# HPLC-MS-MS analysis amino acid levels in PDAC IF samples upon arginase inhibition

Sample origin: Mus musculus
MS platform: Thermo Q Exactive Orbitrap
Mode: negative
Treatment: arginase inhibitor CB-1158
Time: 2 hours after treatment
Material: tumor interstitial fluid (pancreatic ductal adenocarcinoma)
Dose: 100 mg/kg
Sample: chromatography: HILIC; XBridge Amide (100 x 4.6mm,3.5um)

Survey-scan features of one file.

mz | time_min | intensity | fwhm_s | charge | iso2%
149.010 | 3.22 | 2.5e5 | 13 | - | -
473.400 | 3.22 | 1.4e5 | 9 | 1 | -
224.028 | 3.22 | 1.2e5 | 10 | - | -
167.072 | 3.22 | 1.0e5 | 13 | - | -
261.186 | 3.22 | 9.1e4 | 13 | - | -
225.025 | 3.22 | 8.4e4 | 10 | - | -
489.395 | 3.22 | 6.2e4 | 7 | - | -
107.956 | 3.22 | 5.0e4 | 9 | - | -
437.259 | 3.22 | 4.5e4 | 7 | - | -
387.098 | 3.22 | 4.4e4 | 7 | - | -
409.264 | 3.22 | 3.9e4 | 9 | - | -
459.328 | 3.22 | 3.3e4 | 9 | - | -
255.822 | 3.24 | 2.8e5 | 10 | - | -
257.819 | 3.24 | 2.3e5 | 10 | - | -
153.869 | 3.24 | 2.3e5 | 10 | - | -
155.866 | 3.24 | 1.3e5 | 18 | - | -
234.976 | 3.24 | 8.1e4 | 102 | - | -
266.889 | 3.24 | 5.8e4 | 10 | - | -
220.941 | 3.24 | 4.5e4 | 7 | - | -
405.248 | 3.24 | 3.3e4 | 6 | - | -
135.895 | 3.27 | 6.9e5 | 33 | - | -
148.953 | 3.27 | 4.2e5 | 9 | - | -
98.949 | 3.27 | 3.4e5 | 10 | - | -
137.892 | 3.27 | 1.8e5 | 35 | - | -
105.989 | 3.27 | 1.5e5 | 9 | - | -
100.946 | 3.27 | 1.3e5 | 9 | - | -
363.125 | 3.27 | 1.3e5 | 7 | - | -
259.816 | 3.27 | 1.1e5 | 7 | - | -
264.891 | 3.27 | 5.7e4 | 9 | - | -
451.234 | 3.27 | 3.8e4 | 6 | - | -
197.808 | 3.29 | 4.6e5 | 10 | - | -
195.811 | 3.29 | 4.2e5 | 9 | - | -
443.248 | 3.29 | 3.5e5 | 7 | - | -
132.900 | 3.29 | 3.4e5 | 29 | - | -
199.805 | 3.29 | 2.1e5 | 10 | - | -
423.163 | 3.29 | 1.4e5 | 7 | - | -
164.840 | 3.29 | 1.1e5 | 9 | - | -
176.843 | 3.29 | 8.5e4 | 6 | - | -
162.843 | 3.29 | 8.2e4 | 12 | - | -
333.211 | 3.29 | 5.0e4 | 9 | - | -
333.153 | 3.32 | 4.0e5 | 14 | - | -
160.935 | 3.32 | 1.8e5 | 24 | - | -
409.148 | 3.32 | 1.5e5 | 6 | - | -
96.959 | 3.32 | 1.2e5 | 9 | - | -
325.201 | 3.32 | 1.1e5 | 6 | - | -
449.341 | 3.34 | 7.1e5 | 11 | - | -
418.216 | 3.34 | 5.1e5 | 17 | - | -
242.176 | 3.34 | 4.8e5 | 11 | - | -
381.232 | 3.34 | 4.2e5 | 16 | - | -
451.337 | 3.34 | 2.1e5 | 6 | - | -
297.047 | 3.34 | 1.7e5 | 13 | - | -
335.060 | 3.34 | 1.7e5 | 12 | - | -
335.023 | 3.34 | 1.6e5 | 7 | - | -
215.002 | 3.34 | 1.6e5 | 11 | - | -
66.289 | 3.34 | 1.3e5 | 10 | - | -
321.211 | 3.36 | 5.4e5 | 20 | - | -
457.227 | 3.36 | 5.2e5 | 21 | - | -
279.164 | 3.36 | 4.9e5 | 20 | - | -
157.123 | 3.36 | 4.3e5 | 19 | - | -
403.195 | 3.36 | 4.0e5 | 10 | - | -
233.155 | 3.36 | 4.0e5 | 18 | - | -
291.187 | 3.39 | 8.2e5 | 12 | - | -
307.196 | 3.39 | 8.0e5 | 8 | - | -
323.169 | 3.39 | 7.8e5 | 11 | 1 | -
291.164 | 3.39 | 5.3e5 | 17 | - | -
183.011 | 3.39 | 4.3e5 | 8 | - | -
459.371 | 3.39 | 3.1e5 | 6 | - | -
204.981 | 3.39 | 2.6e5 | 12 | - | -
245.084 | 3.39 | 1.7e5 | 8 | - | -
431.338 | 3.41 | 8.4e5 | 10 | - | -
417.001 | 3.41 | 8.3e5 | 15 | - | -
417.016 | 3.41 | 6.6e5 | 15 | - | -
441.252 | 3.41 | 5.5e5 | 11 | - | -
104.583 | 3.41 | 5.1e5 | 15 | - | -
337.184 | 3.41 | 4.5e5 | 10 | - | -
333.248 | 3.41 | 4.3e5 | 10 | - | -
447.334 | 3.41 | 4.1e5 | 15 | - | -
283.137 | 3.41 | 4.0e5 | 17 | - | -
315.137 | 3.41 | 2.9e5 | 14 | - | -
76.306 | 3.41 | 2.8e5 | 12 | - | -
428.338 | 3.41 | 2.7e5 | 10 | - | -
339.978 | 3.41 | 2.6e5 | 15 | - | -
86.451 | 3.41 | 2.4e5 | 12 | - | -
349.002 | 3.41 | 2.3e5 | 8 | - | -
393.566 | 3.41 | 2.3e5 | 18 | - | -
279.128 | 3.41 | 2.2e5 | 14 | - | -
323.190 | 3.41 | 2.1e5 | 13 | - | -
393.069 | 3.41 | 2.0e5 | 15 | - | -
88.682 | 3.41 | 1.5e5 | 11 | - | -
114.934 | 3.41 | 1.2e5 | 21 | - | -
389.265 | 3.43 | 8.2e5 | 6 | - | -
309.154 | 3.43 | 6.3e5 | 11 | - | -
81.952 | 3.43 | 5.9e5 | 5 | - | -
413.198 | 3.43 | 5.9e5 | 11 | - | -
413.292 | 3.43 | 4.3e5 | 15 | - | -
295.137 | 3.43 | 4.1e5 | 10 | - | -
357.281 | 3.43 | 3.6e5 | 7 | - | -
203.002 | 3.43 | 3.6e5 | 11 | - | -
361.188 | 3.43 | 3.5e5 | 12 | - | -
249.150 | 3.43 | 3.5e5 | 10 | - | -
307.159 | 3.43 | 3.5e5 | 10 | - | -
61.017 | 3.43 | 3.3e5 | 7 | - | -
106.980 | 3.43 | 2.5e5 | 12 | - | -
353.035 | 3.43 | 2.5e5 | 15 | - | -
80.964 | 3.43 | 2.4e5 | 11 | - | -
389.176 | 3.43 | 2.4e5 | 10 | - | -
172.958 | 3.43 | 2.3e5 | 13 | - | -
263.128 | 3.43 | 2.1e5 | 8 | - | -
301.166 | 3.43 | 1.9e5 | 10 | - | -
393.064 | 3.43 | 1.7e5 | 12 | - | -
168.989 | 3.43 | 1.6e5 | 10 | - | -
303.200 | 3.45 | 6.8e5 | 11 | - | -
363.327 | 3.45 | 5.1e5 | 8 | - | -
72.802 | 3.45 | 4.9e5 | 11 | - | -
252.074 | 3.45 | 4.6e5 | 10 | - | -
418.092 | 3.45 | 3.4e5 | 12 | 3 | -
319.195 | 3.45 | 3.4e5 | 19 | - | -
365.134 | 3.45 | 3.2e5 | 19 | - | -
163.840 | 3.45 | 2.8e5 | 17 | - | -
117.929 | 3.45 | 2.6e5 | 19 | - | -
205.160 | 3.48 | 7.8e5 | 34 | - | -
375.275 | 3.48 | 7.7e5 | 12 | - | -
289.184 | 3.48 | 7.6e5 | 15 | - | -
69.298 | 3.48 | 7.0e5 | 11 | - | -
359.296 | 3.48 | 5.9e5 | 10 | - | -
421.335 | 3.48 | 5.2e5 | 14 | - | -
187.007 | 3.48 | 4.9e5 | 10 | - | -
261.134 | 3.48 | 4.8e5 | 14 | - | -
79.954 | 3.48 | 4.3e5 | 10 | - | -
437.304 | 3.48 | 4.2e5 | 14 | - | -
375.162 | 3.48 | 4.1e5 | 17 | - | -
355.265 | 3.48 | 3.6e5 | 12 | - | -
317.216 | 3.48 | 3.5e5 | 11 | - | -
339.327 | 3.48 | 3.2e5 | 11 | - | -
84.146 | 3.48 | 2.7e5 | 11 | - | -
367.360 | 3.48 | 2.7e5 | 8 | - | -
97.325 | 3.48 | 2.5e5 | 12 | - | -
165.837 | 3.48 | 2.5e5 | 14 | - | -
291.231 | 3.48 | 2.2e5 | 7 | - | -
337.312 | 3.48 | 2.0e5 | 11 | - | -
211.134 | 3.50 | 8.3e5 | 14 | - | -
393.305 | 3.50 | 7.4e5 | 21 | - | -
223.028 | 3.50 | 6.7e5 | 11 | - | -
456.204 | 3.50 | 6.1e5 | 11 | - | -
417.377 | 3.50 | 5.9e5 | 15 | - | -
393.300 | 3.50 | 5.7e5 | 19 | - | -
263.168 | 3.50 | 5.5e5 | 11 | - | -
391.263 | 3.50 | 4.6e5 | 17 | 1 | -
379.263 | 3.50 | 3.4e5 | 19 | - | -
69.009 | 3.50 | 3.4e5 | 244 | - | -
414.287 | 3.50 | 3.0e5 | 7 | - | -
283.089 | 3.50 | 2.5e5 | 11 | - | -
295.265 | 3.50 | 2.2e5 | 11 | - | -
223.083 | 3.50 | 1.6e5 | 18 | - | -
251.129 | 3.50 | 1.3e5 | 17 | - | -
361.260 | 3.52 | 8.0e5 | 10 | - | -
275.169 | 3.52 | 6.7e5 | 15 | - | -
403.271 | 3.52 | 4.2e5 | 10 | - | -
98.321 | 3.52 | 2.4e5 | 19 | - | -
322.047 | 3.52 | 2.3e5 | 15 | - | -
223.134 | 3.52 | 1.6e5 | 8 | - | -
381.242 | 3.55 | 7.1e5 | 15 | 1 | -
70.818 | 3.55 | 3.1e5 | 13 | - | -
379.253 | 3.55 | 2.9e5 | 13 | - | -
301.185 | 3.55 | 2.5e5 | 11 | - | -
75.810 | 3.55 | 1.9e5 | 10 | - | -
429.195 | 3.55 | 1.8e5 | 10 | - | -
132.900 | 3.55 | 1.5e5 | 13 | - | -
70.314 | 3.55 | 1.3e5 | 10 | - | -
63.810 | 3.57 | 5.3e5 | 6 | - | -
469.312 | 3.57 | 3.6e5 | 11 | - | -
326.270 | 3.57 | 3.3e5 | 12 | - | -
322.239 | 3.57 | 2.3e5 | 11 | - | -
386.237 | 3.57 | 2.1e5 | 7 | - | -
173.991 | 3.57 | 1.5e5 | 10 | - | -
137.892 | 3.57 | 1.2e5 | 11 | - | -
217.053 | 3.59 | 4.2e5 | 11 | - | -
401.211 | 3.59 | 4.2e5 | 14 | - | -
351.118 | 3.59 | 3.7e5 | 12 | - | -
361.236 | 3.59 | 3.6e5 | 11 | - | -
249.153 | 3.59 | 3.4e5 | 11 | - | -
341.270 | 3.59 | 3.3e5 | 11 | - | -
361.002 | 3.59 | 3.2e5 | 8 | - | -
69.810 | 3.59 | 2.7e5 | 11 | - | -
192.067 | 3.59 | 2.7e5 | 14 | - | -
339.255 | 3.59 | 2.4e5 | 11 | - | -
428.186 | 3.59 | 1.9e5 | 8 | - | -
286.202 | 3.59 | 1.8e5 | 14 | - | -
151.061 | 3.59 | 1.7e5 | 23 | - | -
447.136 | 3.59 | 1.3e5 | 10 | - | -
208.098 | 3.59 | 7.9e4 | 8 | - | -
339.210 | 3.62 | 7.3e5 | 11 | - | -
377.211 | 3.62 | 7.1e5 | 13 | 1 | -
236.096 | 3.62 | 5.5e5 | 8 | - | -
379.226 | 3.62 | 4.8e5 | 13 | - | -
298.239 | 3.62 | 4.7e5 | 10 | - | -
239.129 | 3.62 | 4.2e5 | 14 | - | -
375.221 | 3.62 | 4.0e5 | 10 | - | -
108.902 | 3.62 | 3.7e5 | 11 | - | -
287.169 | 3.62 | 3.5e5 | 10 | - | -
